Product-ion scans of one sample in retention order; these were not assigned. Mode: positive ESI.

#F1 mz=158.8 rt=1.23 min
128.9: 100
146.6: 52
88.7: 50
114.8: 23
96.7: 19
125.0: 14
106.6: 14
144.0: 9
130.8: 9
109.6: 8
147.4: 8
153.6: 7
125.8: 6
124.3: 6
135.9: 6
141.4: 5
72.8: 5
128.0: 4

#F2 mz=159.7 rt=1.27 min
159.6: 100
141.8: 91
128.9: 76
146.7: 56
88.9: 35
149.7: 19
114.6: 17
115.8: 15
132.2: 12
136.4: 9
144.1: 9
125.7: 8
158.1: 7
107.6: 7
118.0: 6
129.7: 6
145.6: 5
134.9: 5

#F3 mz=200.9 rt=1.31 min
128.7: 100
182.9: 25
146.7: 21
110.9: 9
152.9: 5
110.2: 3
177.3: 2
182.2: 2

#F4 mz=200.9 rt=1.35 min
128.8: 100
182.9: 26
110.8: 19
146.8: 16
128.1: 11
146.1: 4
177.2: 3
165.0: 3
101.1: 2
200.8: 2
182.3: 2
164.4: 2

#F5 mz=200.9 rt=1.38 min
128.8: 100
182.9: 27
146.8: 17
110.8: 15
100.9: 3
164.9: 2
181.9: 2

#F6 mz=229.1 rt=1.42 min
210.9: 100
146.8: 66
128.8: 47
193.0: 18
140.9: 13
209.9: 5
110.9: 5
82.8: 3
229.0: 3
100.9: 2
200.1: 2

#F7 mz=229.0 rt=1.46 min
210.9: 100
128.8: 81
146.8: 63
193.0: 25
140.9: 20
110.9: 9
146.0: 6
82.9: 4
100.8: 4
210.1: 4
127.5: 3
70.8: 2

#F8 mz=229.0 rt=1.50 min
210.9: 100
128.8: 57
146.8: 57
192.7: 22
140.9: 10
146.2: 9
110.9: 6
209.6: 4
127.7: 4
71.3: 3
118.8: 2
100.8: 2
82.7: 2
144.7: 2

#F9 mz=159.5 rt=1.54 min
128.9: 100
146.7: 34
88.8: 27
131.1: 18
114.1: 13
126.2: 13
114.9: 10
132.8: 10
106.8: 8
142.8: 6
70.9: 6
148.5: 6
130.1: 5
135.8: 5
62.9: 4
104.9: 4
149.9: 4
90.6: 4

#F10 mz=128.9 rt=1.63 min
110.9: 100
100.9: 24
110.1: 12
128.8: 9

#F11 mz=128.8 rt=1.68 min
110.9: 100
101.1: 18
129.0: 14
110.1: 5
68.7: 3

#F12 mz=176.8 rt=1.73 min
159.0: 100
176.8: 82
158.3: 20
134.9: 13
121.1: 6
149.1: 4
148.2: 3

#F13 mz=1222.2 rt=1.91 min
1090.0: 100
1221.9: 89
990.2: 37
978.0: 21
878.1: 21
866.0: 16
1091.1: 12
1070.1: 12
890.0: 11
991.1: 10
646.1: 9
867.1: 7
653.2: 7
1202.1: 6
879.1: 4
765.9: 4
666.9: 3
773.9: 3

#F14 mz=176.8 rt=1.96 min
158.9: 100
176.9: 82
134.8: 8
149.0: 4
146.8: 3

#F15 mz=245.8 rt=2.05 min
229.1: 100
217.0: 58
228.5: 37
185.2: 13
226.9: 11
144.9: 11
120.5: 10
225.9: 10
222.8: 9
199.2: 9
202.0: 8
217.8: 8
119.9: 8
246.1: 7
205.1: 6
172.0: 6
94.8: 6
133.7: 5

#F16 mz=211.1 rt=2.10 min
193.0: 100
183.0: 49
69.9: 27
127.0: 22
154.9: 15
174.9: 14
194.0: 11
85.9: 11
129.1: 7
140.9: 7
165.0: 6
110.9: 6
157.1: 5
138.2: 5
192.2: 5
206.7: 4
146.5: 4
119.0: 4

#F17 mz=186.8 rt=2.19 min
163.8: 100
181.6: 82
162.8: 59
172.7: 34
158.7: 27
146.7: 25
180.8: 21
128.8: 21
145.4: 19
168.9: 15
88.9: 15
135.8: 13
154.8: 12
187.0: 12
153.5: 11
169.9: 11
114.8: 10
143.0: 7

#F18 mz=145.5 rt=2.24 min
134.7: 100
145.8: 52
134.0: 37
126.6: 21
80.9: 18
135.5: 16
106.2: 13
117.8: 11
142.7: 10
104.9: 9
114.6: 2

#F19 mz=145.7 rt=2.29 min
145.6: 100
134.7: 29
139.2: 21
127.3: 17
116.1: 14
131.3: 9
85.0: 9
142.5: 8
135.7: 7
128.0: 7
144.1: 6
123.6: 6
117.1: 6
102.4: 4
132.8: 3
106.1: 3

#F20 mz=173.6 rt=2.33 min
149.7: 100
145.0: 85
154.4: 78
130.9: 72
161.6: 46
117.0: 45
158.9: 40
140.9: 31
132.1: 21
170.3: 17
163.0: 11
95.0: 10
148.8: 10
119.3: 9
86.0: 8
67.1: 8
98.6: 7
163.8: 7

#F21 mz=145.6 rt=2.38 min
134.4: 100
103.9: 58
139.8: 25
135.6: 24
121.6: 19
126.8: 19
125.1: 15
127.7: 15
119.9: 12
143.8: 10
106.0: 6
145.9: 5
142.9: 5
123.7: 4
117.9: 4
116.9: 3
114.1: 3

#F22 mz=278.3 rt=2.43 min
271.0: 100
254.6: 92
273.8: 84
253.3: 81
241.4: 62
278.1: 51
165.2: 48
246.7: 25
203.7: 22
250.0: 18
256.3: 18
193.2: 17
217.8: 16
272.5: 16
259.9: 12
275.7: 9
252.4: 9
242.7: 8

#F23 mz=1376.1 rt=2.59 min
1200.2: 100
1228.1: 62
1278.6: 50
1067.0: 48
1049.3: 42
1222.1: 23
1344.9: 21
824.9: 18
966.4: 15
1357.5: 3

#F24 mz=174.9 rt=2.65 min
158.0: 100
157.0: 69
116.0: 41
59.9: 40
151.8: 24
70.0: 18
130.0: 13
169.6: 7
112.0: 6
156.2: 5
172.2: 5
146.7: 4
139.9: 3
103.8: 2
131.8: 2

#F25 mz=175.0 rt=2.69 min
158.1: 100
157.0: 87
59.9: 74
116.0: 65
130.0: 23
140.0: 14
111.9: 10
174.8: 8
69.8: 8
97.2: 5
131.9: 4
155.9: 4
115.1: 4
161.2: 3
135.1: 3
133.9: 3
151.7: 3
132.8: 2

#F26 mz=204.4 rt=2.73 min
177.3: 100
186.3: 43
159.2: 42
190.0: 36
176.5: 34
93.2: 33
125.5: 29
163.0: 25
149.1: 20
123.1: 20
85.9: 19
162.1: 18
132.6: 18
136.2: 17
137.1: 14
82.3: 14
147.2: 11
187.0: 8

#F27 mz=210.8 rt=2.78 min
192.9: 100
183.0: 74
69.9: 29
175.0: 28
85.8: 28
194.0: 24
154.9: 21
126.9: 17
138.2: 12
147.0: 12
140.7: 12
166.1: 11
168.9: 10
118.8: 9
121.7: 8
128.8: 7
70.9: 5
149.0: 5

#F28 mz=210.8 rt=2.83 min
193.0: 100
183.0: 56
194.0: 24
154.9: 21
85.8: 14
126.9: 12
70.0: 12
180.8: 10
99.1: 9
147.2: 8
95.1: 7
148.2: 7
157.0: 6
174.9: 6
110.8: 6
108.9: 6
70.9: 6
128.9: 5

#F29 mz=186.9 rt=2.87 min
163.8: 100
181.5: 88
172.8: 65
146.6: 39
128.8: 33
142.7: 22
186.6: 18
159.0: 15
154.9: 14
135.7: 14
163.1: 12
114.9: 12
180.6: 12
168.4: 11
176.0: 10
153.0: 9
153.6: 8
130.8: 8

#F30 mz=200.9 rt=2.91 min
128.8: 100
182.9: 32
146.9: 21
110.9: 20
146.2: 4

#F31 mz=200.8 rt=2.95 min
128.8: 100
182.9: 31
146.8: 21
110.8: 12
182.2: 4
100.8: 3
164.6: 3
145.6: 2

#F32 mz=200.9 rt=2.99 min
128.8: 100
182.9: 32
110.8: 20
146.8: 19
100.8: 3
164.8: 3
127.7: 2

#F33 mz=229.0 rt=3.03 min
210.9: 100
128.8: 78
146.8: 75
193.0: 18
140.8: 11
210.0: 10
110.8: 7
101.1: 5
145.7: 3
80.4: 3
127.9: 2
191.4: 2
71.0: 2

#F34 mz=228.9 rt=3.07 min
210.9: 100
146.8: 85
128.9: 77
193.0: 17
140.8: 16
210.1: 15
146.1: 13
128.2: 8
83.0: 7
110.8: 7
228.6: 6
175.1: 5
100.9: 5
127.2: 3
205.0: 3
191.9: 2
71.0: 2
144.5: 2

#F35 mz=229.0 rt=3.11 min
211.0: 100
146.8: 60
128.8: 47
210.2: 13
140.9: 12
193.1: 11
110.9: 11
192.5: 5
127.8: 4
83.0: 4
182.0: 4
71.1: 3
126.8: 3

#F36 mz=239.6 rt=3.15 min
214.8: 100
221.1: 83
231.3: 74
226.6: 68
211.0: 67
239.9: 43
220.4: 40
72.9: 36
202.4: 36
179.0: 35
212.3: 35
218.0: 34
192.7: 31
83.0: 30
183.2: 28
119.0: 27
224.2: 27
80.9: 27

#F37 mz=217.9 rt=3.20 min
200.7: 100
188.8: 33
160.9: 25
170.9: 23
198.9: 21
172.7: 21
159.1: 18
193.6: 16
194.6: 11
184.8: 10
189.9: 10
128.5: 9
131.8: 9
144.4: 9
218.2: 8
117.8: 7
160.0: 7
190.8: 6

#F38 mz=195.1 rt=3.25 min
138.0: 100
166.9: 51
178.1: 30
139.0: 28
149.7: 26
176.9: 17
164.5: 15
195.0: 13
121.9: 12
69.9: 12
146.9: 8
174.8: 7
111.0: 5
135.3: 5
175.7: 5
170.6: 5
108.9: 4
152.4: 3

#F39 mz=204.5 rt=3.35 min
204.2: 100
186.9: 60
177.0: 52
185.9: 44
193.9: 37
168.0: 33
194.8: 33
90.3: 26
135.4: 23
188.1: 18
173.6: 18
189.2: 17
94.4: 17
176.4: 17
121.2: 16
120.2: 15
163.1: 15
192.8: 14

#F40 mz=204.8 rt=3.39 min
188.1: 100
141.1: 50
148.1: 22
186.9: 16
176.8: 12
186.0: 10
149.1: 6
94.9: 4
175.8: 4
180.9: 4
194.7: 4
162.2: 3
170.1: 3
189.9: 3
79.1: 2
90.0: 2

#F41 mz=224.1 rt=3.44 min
164.8: 100
120.9: 12
92.9: 11
213.9: 8
178.9: 4
79.1: 3
214.7: 2

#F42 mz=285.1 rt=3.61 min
256.6: 100
274.3: 56
279.6: 54
222.9: 53
267.0: 52
269.1: 49
285.0: 45
135.0: 35
271.7: 34
246.3: 27
127.0: 26
108.7: 24
243.6: 23
205.0: 21
202.5: 21
186.9: 20
220.2: 18
238.1: 17

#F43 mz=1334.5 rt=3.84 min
1273.2: 100
1254.6: 35
1198.9: 24
1232.6: 17
1265.4: 16
1288.3: 13
1260.2: 10

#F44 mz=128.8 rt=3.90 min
110.9: 100
100.8: 18
110.2: 18
128.8: 8
88.9: 3

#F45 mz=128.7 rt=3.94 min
110.8: 100
128.6: 23
100.9: 17
84.0: 6
82.9: 4
111.7: 3
85.0: 2

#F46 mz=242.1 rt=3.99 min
226.7: 100
223.2: 98
241.7: 95
227.9: 58
231.6: 58
185.3: 58
218.8: 52
171.9: 52
225.1: 48
208.6: 45
224.1: 41
197.6: 39
212.9: 37
230.3: 33
156.7: 32
214.0: 31
183.0: 30
91.3: 29

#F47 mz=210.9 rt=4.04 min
193.0: 100
183.0: 58
175.0: 36
86.0: 20
127.0: 19
70.0: 19
154.9: 18
194.1: 12
192.3: 11
128.7: 10
167.1: 9
141.0: 9
204.8: 6
111.2: 6
186.9: 5
131.1: 5
166.4: 5
138.1: 5

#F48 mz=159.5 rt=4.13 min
128.8: 100
146.8: 74
88.9: 63
159.6: 60
116.9: 50
131.1: 46
96.9: 44
141.9: 36
140.8: 34
103.8: 25
144.3: 25
114.8: 21
146.2: 21
129.8: 20
132.1: 18
106.7: 18
118.0: 17
124.9: 15

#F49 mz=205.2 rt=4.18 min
186.9: 100
194.5: 54
190.4: 52
205.1: 50
177.0: 44
187.7: 43
163.2: 42
120.3: 41
189.4: 36
148.4: 33
132.9: 24
82.3: 24
164.0: 20
93.9: 19
171.9: 19
175.2: 18
123.1: 15
93.2: 15

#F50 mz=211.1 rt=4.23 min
192.9: 100
183.0: 47
85.9: 17
126.9: 16
175.0: 14
69.9: 13
138.2: 13
155.0: 9
194.1: 9
211.1: 8
146.8: 8
70.8: 5
140.9: 5
149.5: 5
128.2: 5
202.5: 4
129.0: 4
157.0: 3

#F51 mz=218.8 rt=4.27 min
203.1: 100
200.8: 58
202.5: 11
219.1: 4
146.8: 4
191.9: 4
171.9: 4
174.8: 3
128.3: 3
199.9: 3
212.8: 3
135.4: 3
187.2: 2

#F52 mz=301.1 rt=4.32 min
256.9: 100
294.9: 45
218.7: 44
283.1: 43
272.5: 41
278.5: 35
258.0: 35
296.4: 25
267.3: 23
236.4: 18
254.9: 17
256.0: 17
239.5: 16
226.2: 15
164.1: 14
290.6: 13
264.4: 13
284.9: 13

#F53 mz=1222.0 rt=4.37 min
1090.0: 100
990.0: 38
978.3: 29
877.9: 17
890.0: 11
778.0: 11
1221.9: 11
979.0: 10
677.9: 8
884.9: 7
1091.1: 7
533.9: 6
855.6: 4
891.1: 4
757.7: 3
858.1: 3
737.9: 3
991.0: 3

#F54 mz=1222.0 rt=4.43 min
1090.0: 100
978.2: 46
990.0: 32
890.0: 20
866.3: 18
778.1: 17
1091.1: 15
979.1: 11
666.9: 10
878.0: 9
879.3: 8
554.3: 7
1070.0: 6
766.2: 6
653.5: 6
991.1: 4
512.2: 4
453.9: 4

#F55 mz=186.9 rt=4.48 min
181.6: 100
163.7: 81
146.7: 40
172.8: 33
129.0: 32
142.8: 27
169.8: 18
186.9: 16
159.2: 13
180.8: 12
169.0: 12
153.8: 11
135.9: 10
145.0: 10
114.8: 9
171.6: 9
130.9: 9
130.0: 8

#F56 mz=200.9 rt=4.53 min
128.8: 100
182.9: 30
146.6: 24
110.9: 19
128.0: 4
100.8: 4
127.4: 3

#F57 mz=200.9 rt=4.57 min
128.8: 100
182.9: 40
110.9: 24
146.7: 17
128.1: 7

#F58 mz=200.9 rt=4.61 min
128.8: 100
182.9: 27
110.8: 16
146.8: 12
100.9: 3
127.0: 2

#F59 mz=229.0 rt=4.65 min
210.9: 100
128.8: 73
146.9: 66
192.8: 14
209.9: 13
146.1: 12
140.8: 11
82.9: 11
101.0: 8
111.1: 7
128.0: 7
157.1: 6
228.9: 5
81.3: 3
145.1: 3
118.4: 2
88.9: 2

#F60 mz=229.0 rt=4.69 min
210.9: 100
128.8: 65
146.8: 64
140.9: 19
192.9: 19
82.8: 10
110.9: 9
228.9: 5
146.2: 5
128.2: 5
158.8: 3
209.8: 2

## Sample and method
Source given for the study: lichen-associated bacterial communities
MS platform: Ion trap LC/MS Thermo
Preparation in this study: Bacterial extracts analysed by LC-MS on a Thermo ion trap instrument in positive ionisation mode.
Method: positive mode, ion trap LC-MS
Data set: lichen-associated bacterial communities extracts positive mode
